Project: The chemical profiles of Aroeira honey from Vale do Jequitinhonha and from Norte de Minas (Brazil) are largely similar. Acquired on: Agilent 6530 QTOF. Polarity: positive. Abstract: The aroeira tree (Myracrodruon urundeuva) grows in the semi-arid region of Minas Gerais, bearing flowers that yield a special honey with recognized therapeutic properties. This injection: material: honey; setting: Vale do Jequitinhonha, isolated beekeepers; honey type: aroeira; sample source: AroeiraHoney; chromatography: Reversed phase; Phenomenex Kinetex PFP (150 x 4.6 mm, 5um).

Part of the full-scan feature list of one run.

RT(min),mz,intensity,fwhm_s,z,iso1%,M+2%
10.48,393.109,1.6e3,5,-,-,-
10.48,229.017,1.4e3,9,-,-,-
10.48,363.110,1.2e3,7,-,-,-
10.48,179.067,1.0e3,10,-,-,-
10.48,391.285,1.6e3,18,-,-,-
10.48,273.097,1.3e3,11,-,-,-
10.49,200.060,2.0e3,12,-,-,-
10.49,311.021,9.8e2,7,-,-,-
10.50,333.153,1.9e3,4,-,-,-
10.50,371.158,1.8e3,8,-,-,-
10.50,120.953,1.5e3,13,-,-,-
10.51,303.177,1.5e3,7,-,-,-
10.51,388.131,1.4e3,17,-,-,-
10.51,539.269,1.2e3,4,-,-,-
10.51,111.087,1.1e3,5,-,-,-
10.51,273.180,1.0e3,8,-,-,-
10.51,223.064,1.0e3,42,-,-,-
10.51,179.065,9.3e2,4,-,-,-
10.51,338.344,9.3e2,15,-,-,-
10.52,150.128,1.6e3,4,-,-,-
10.53,138.090,1.8e3,9,-,-,-
10.53,374.196,1.5e3,5,-,-,-
10.53,167.036,1.3e3,10,-,-,-
10.53,209.154,1.2e3,5,-,-,-
10.53,204.889,1.1e3,7,-,-,-
10.53,348.089,9.7e2,6,-,-,-
10.54,355.129,2.9e3,5,-,-,-
10.54,199.065,1.9e3,7,-,-,-
10.54,146.063,1.4e3,8,-,-,-
10.54,287.143,1.1e3,5,-,-,-
10.54,227.107,1.1e3,4,-,-,-
10.54,341.264,1.0e3,3,-,-,-
10.55,335.102,2.3e3,37,-,-,-
10.55,363.113,1.1e3,6,-,-,-
10.55,311.104,1.1e3,6,-,-,-
10.55,313.175,9.9e2,7,-,-,-
10.55,477.201,9.7e2,6,-,-,-
10.55,441.295,9.7e2,15,-,-,-
10.56,323.139,1.6e3,4,-,-,-
10.56,141.960,1.4e3,8,-,-,-
10.56,311.139,1.4e3,27,-,-,-
10.56,131.086,1.3e3,7,-,-,-
10.57,197.048,2.3e3,9,-,-,-
10.58,217.107,2.4e3,10,-,-,-
10.58,111.044,1.9e3,11,-,-,-
10.58,155.071,1.2e3,6,-,-,-
10.58,126.968,1.1e3,8,-,-,-
10.58,125.097,9.9e2,12,-,-,-
10.58,473.830,9.4e2,27,-,-,-
10.59,173.081,2.7e3,4,-,-,-
10.59,122.129,1.2e3,5,-,-,-
10.59,369.148,1.0e3,6,-,-,-
10.59,100.932,1.7e3,17,-,-,-
10.59,163.041,1.2e3,13,-,-,-
10.60,295.169,1.0e3,11,-,-,-
10.61,244.943,1.7e3,7,-,-,-
10.61,133.100,1.1e3,5,-,-,-
10.62,339.136,2.5e3,6,-,-,-
10.62,335.099,2.2e3,5,-,-,-
10.62,134.098,1.0e3,17,-,-,-
10.62,215.127,9.8e2,4,-,-,-
10.62,369.062,9.7e2,22,-,-,-
10.63,109.066,1.8e3,4,-,-,-
10.63,193.123,1.5e3,5,-,-,-
10.63,460.273,1.4e3,5,-,-,-
10.63,443.250,9.8e2,3,-,-,-
10.64,340.166,3.3e3,5,-,-,-
10.64,205.017,2.4e3,5,-,-,-
10.64,251.024,2.1e3,4,-,-,-
10.64,280.147,1.8e3,5,-,-,-
10.64,152.904,1.3e3,8,-,-,-
10.64,280.097,1.2e3,5,-,-,-
10.64,289.129,1.0e3,12,-,-,-
10.64,150.129,1.3e3,4,-,-,-
10.64,147.116,1.1e3,7,-,-,-
10.64,383.158,1.0e3,7,-,-,-
10.65,517.226,2.8e3,4,1,17,-
10.65,292.144,1.9e3,4,-,-,-
10.65,146.060,1.6e3,12,-,-,-
10.65,363.117,1.2e3,3,-,-,-
10.65,475.325,1.2e3,5,-,-,-
10.65,151.112,1.2e3,8,-,-,-
10.65,446.798,1.1e3,12,-,-,-
10.65,349.179,1.0e3,5,-,-,-
10.65,285.123,9.5e2,14,-,-,-
10.66,179.143,2.6e3,41,-,-,-
10.66,261.128,2.2e3,23,-,-,-
10.66,371.125,1.8e3,5,-,-,-
10.66,141.958,1.1e3,11,-,-,-
10.66,477.823,1.1e3,38,-,-,-
10.67,216.980,1.1e3,10,-,-,-
10.67,356.174,9.7e2,8,-,-,-
10.68,120.081,3.0e3,11,-,-,-
10.68,109.071,1.9e3,2,-,-,-
10.68,265.025,1.3e3,16,-,-,-
10.68,110.072,1.1e3,14,-,-,-
10.68,141.003,9.9e2,8,-,-,-
10.68,308.092,9.5e2,4,-,-,-
10.69,333.156,2.4e3,4,-,-,-
10.69,385.145,2.2e3,6,-,-,-
10.69,456.182,1.2e3,5,-,-,-
10.69,335.139,1.1e3,3,-,-,-
10.69,279.159,2.1e3,6,-,-,-
10.69,273.183,1.7e3,4,-,-,-
10.69,150.116,1.7e3,7,-,-,-
10.69,317.116,1.5e3,4,-,-,-
10.69,167.034,1.3e3,18,-,-,-
10.69,107.050,1.1e3,8,-,-,-
10.69,114.066,9.9e2,14,-,-,-
10.70,161.060,3.1e3,12,-,-,-
10.70,579.294,2.4e3,3,-,-,-
10.70,314.129,2.3e3,6,-,-,-
10.70,245.078,2.2e3,4,-,-,-
10.70,363.113,2.0e3,3,-,-,-
10.70,369.150,1.4e3,7,-,-,-
10.70,365.107,1.3e3,14,-,-,-
10.70,341.268,1.3e3,11,-,-,-
10.70,255.268,1.2e3,8,-,-,-
10.70,564.359,1.2e3,3,-,-,-
10.70,353.152,1.2e3,4,-,-,-
10.70,161.097,1.1e3,8,-,-,-
10.70,425.214,1.1e3,7,-,-,-
10.70,299.164,1.1e3,3,-,-,-
10.70,271.204,9.5e2,12,-,-,-
10.71,393.298,3.2e3,90,1,41,-
10.71,223.007,2.8e3,5,-,-,-
10.71,119.051,1.5e3,5,-,-,-
10.71,353.304,1.3e3,28,-,-,-
10.71,204.981,1.3e3,10,-,-,-
10.71,118.042,1.1e3,4,-,-,-
10.71,263.090,1.0e3,7,-,-,-
10.71,273.221,1.0e3,5,-,-,-
10.71,103.055,9.3e2,11,-,-,-
10.72,431.101,3.0e3,4,-,-,-
10.72,174.092,2.9e3,4,-,-,-
10.72,265.057,2.5e3,5,-,-,-
10.72,223.004,2.4e3,5,-,-,-
10.72,135.079,2.1e3,3,-,-,-
10.72,134.071,1.9e3,5,-,-,-
10.72,277.176,1.4e3,4,-,-,-
10.72,313.174,1.3e3,3,-,-,-
10.72,379.284,1.3e3,5,-,-,-
10.72,223.101,1.2e3,6,-,-,-
10.72,122.132,1.1e3,4,-,-,-
10.72,292.988,1.0e3,6,-,-,-
10.72,129.070,1.0e3,6,-,-,-
10.72,547.333,1.0e3,4,-,-,-
10.72,547.197,1.0e3,11,-,-,-
10.72,324.136,1.0e3,4,-,-,-
10.72,296.154,9.9e2,2,-,-,-
10.73,109.067,3.4e3,3,-,-,-
10.73,281.035,3.0e3,5,-,-,-
10.73,219.059,2.4e3,4,-,-,-
10.73,151.075,2.0e3,7,-,-,-
10.73,333.002,2.0e3,2,-,-,-
10.73,165.055,1.4e3,16,-,-,-
10.73,350.114,1.3e3,4,-,-,-
10.74,179.070,1.7e3,13,-,-,-
10.74,256.107,1.5e3,5,-,-,-
10.74,112.955,1.4e3,10,-,-,-
10.74,371.164,1.3e3,17,-,-,-
10.74,150.122,1.2e3,6,-,-,-
10.75,243.941,1.1e3,28,-,-,-
10.75,401.162,1.0e3,5,-,-,-
10.75,211.027,1.0e3,7,-,-,-
10.75,368.207,1.0e3,3,-,-,-
10.75,283.108,3.0e3,5,-,-,-
10.75,189.066,2.0e3,3,-,-,-
10.75,148.076,1.7e3,4,-,-,-
10.75,273.186,1.6e3,4,-,-,-
10.75,123.078,1.3e3,4,-,-,-
10.75,291.117,1.0e3,11,-,-,-
10.75,353.158,1.0e3,4,-,-,-
10.76,145.076,3.3e3,11,-,-,-
10.76,118.065,2.0e3,6,-,-,-
10.76,109.102,1.7e3,26,-,-,-
10.76,176.072,1.6e3,4,-,-,-
10.76,122.055,1.1e3,3,-,-,-
10.76,297.129,1.0e3,11,-,-,-
10.76,245.076,1.0e3,6,-,-,-
10.77,158.060,2.1e3,7,-,-,-
10.77,223.095,1.8e3,8,-,-,-
10.77,122.128,1.4e3,5,-,-,-
10.77,325.270,1.3e3,16,-,-,-
10.77,159.081,1.1e3,4,-,-,-
10.78,132.102,1.7e3,34,-,-,-
10.78,348.126,1.3e3,17,-,-,-
10.78,110.069,9.9e2,4,-,-,-
10.78,244.124,9.4e2,6,-,-,-
10.78,275.236,9.3e2,8,-,-,-
10.79,150.113,2.4e3,6,-,-,-
10.79,305.159,1.7e3,6,-,-,-
10.79,308.089,1.1e3,6,-,-,-
10.79,285.131,1.1e3,7,-,-,-
10.79,363.171,9.4e2,5,-,-,-
10.79,268.066,9.4e2,7,-,-,-
10.79,120.907,9.4e2,8,-,-,-
10.80,105.070,3.5e3,10,-,-,-
10.80,313.176,1.3e3,4,-,-,-
10.80,170.995,1.2e3,3,-,-,-
